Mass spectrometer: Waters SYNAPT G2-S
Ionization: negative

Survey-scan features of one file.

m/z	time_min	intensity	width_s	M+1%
832.541	11.37	4.6e2	26	45
839.417	11.52	5.2e2	110	-
572.396	11.65	6.0e2	58	53
259.036	11.65	3.6e2	99	-
741.439	11.90	4.0e2	55	-
736.426	11.95	9.3e2	270	-
382.166	12.00	3.9e2	219	-
737.427	12.18	5.0e2	183	-
741.439	12.38	4.7e2	15	-
962.567	12.54	4.0e2	131	-
805.349	12.72	4.5e2	139	-
741.443	12.87	4.0e2	191	-
737.433	12.87	3.9e2	116	-
554.232	13.10	5.4e2	20	-
337.178	13.30	3.7e2	58	-
353.207	13.40	9.7e2	53	31
381.235	13.40	7.2e2	64	31
407.173	13.45	1.1e3	258	-
327.177	13.45	9.8e2	422	-
367.221	13.45	6.0e2	64	-
363.212	13.45	3.9e2	108	-
365.227	13.45	3.6e2	41	-
313.162	13.50	5.7e2	229	-
741.443	13.50	4.0e2	191	-
345.130	13.50	3.6e2	23	-
501.290	13.58	1.0e4	46	26
695.499	13.58	2.3e3	78	-
465.285	13.58	2.1e3	87	31
221.089	13.58	1.4e3	58	-
321.205	13.58	1.3e3	376	21
379.257	13.58	1.2e3	364	-
505.311	13.58	9.8e2	35	-
788.915	13.58	9.2e2	171	-
477.305	13.58	6.0e2	43	-
207.074	13.58	5.8e2	55	-
381.220	13.58	5.4e2	373	-
463.291	13.58	5.4e2	46	-
385.181	13.58	4.7e2	61	-
485.326	13.58	4.6e2	116	-
381.183	13.58	4.4e2	98	-
395.249	13.58	3.9e2	44	-
353.156	13.58	3.8e2	52	-
655.383	13.58	3.8e2	26	-
1065.562	13.58	3.6e2	95	-
235.104	13.63	2.5e3	43	-
299.256	13.63	1.3e3	41	24
515.305	13.63	1.1e3	46	43
658.357	13.63	1.1e3	64	49
491.320	13.63	9.1e2	35	38
940.565	13.63	8.2e2	591	91
307.190	13.63	8.0e2	387	-
519.345	13.63	6.0e2	35	-
613.359	13.63	6.0e2	67	60
966.578	13.63	5.8e2	300	59
505.331	13.63	5.4e2	52	-
421.211	13.63	5.3e2	180	-
395.304	13.63	4.5e2	127	-
425.243	13.63	4.4e2	70	-
669.414	13.63	4.4e2	90	-
337.231	13.63	4.2e2	139	-
209.100	13.63	4.0e2	29	-
193.096	13.63	3.9e2	35	-
726.338	13.63	3.8e2	52	-
489.302	13.63	3.6e2	66	-
263.132	13.63	3.6e2	96	-
837.414	13.68	3.6e3	495	63
381.163	13.68	1.3e3	67	32
491.335	13.68	1.2e3	52	45
1063.554	13.68	1.1e3	296	-
730.389	13.68	8.7e2	69	64
383.342	13.68	8.1e2	55	-
641.336	13.68	6.3e2	52	61
533.357	13.68	6.3e2	43	-
377.263	13.68	5.8e2	99	-
474.265	13.68	4.7e2	151	-
267.155	13.68	4.4e2	34	-
341.263	13.68	4.0e2	78	-
569.304	13.68	4.0e2	69	-
249.118	13.68	4.0e2	52	-
600.341	13.68	3.9e2	43	-
295.177	13.68	3.8e2	38	-
628.418	13.68	3.8e2	35	-
534.360	13.68	3.7e2	20	-
323.184	13.68	3.6e2	116	-
281.248	13.73	2.1e3	55	20
255.235	13.73	1.9e3	49	26
279.162	13.73	7.9e2	370	-
773.432	13.73	7.9e2	78	58
369.292	13.73	7.8e2	43	-
684.384	13.73	6.4e2	64	-
544.284	13.73	6.3e2	43	-
479.353	13.73	6.0e2	55	-
612.358	13.73	6.0e2	43	-
279.232	13.73	5.8e2	157	-
335.182	13.73	5.0e2	376	-
686.385	13.73	4.7e2	49	-
520.351	13.73	4.6e2	17	-
471.312	13.73	4.3e2	96	-
527.286	13.73	4.0e2	37	-
313.198	13.73	3.8e2	43	-
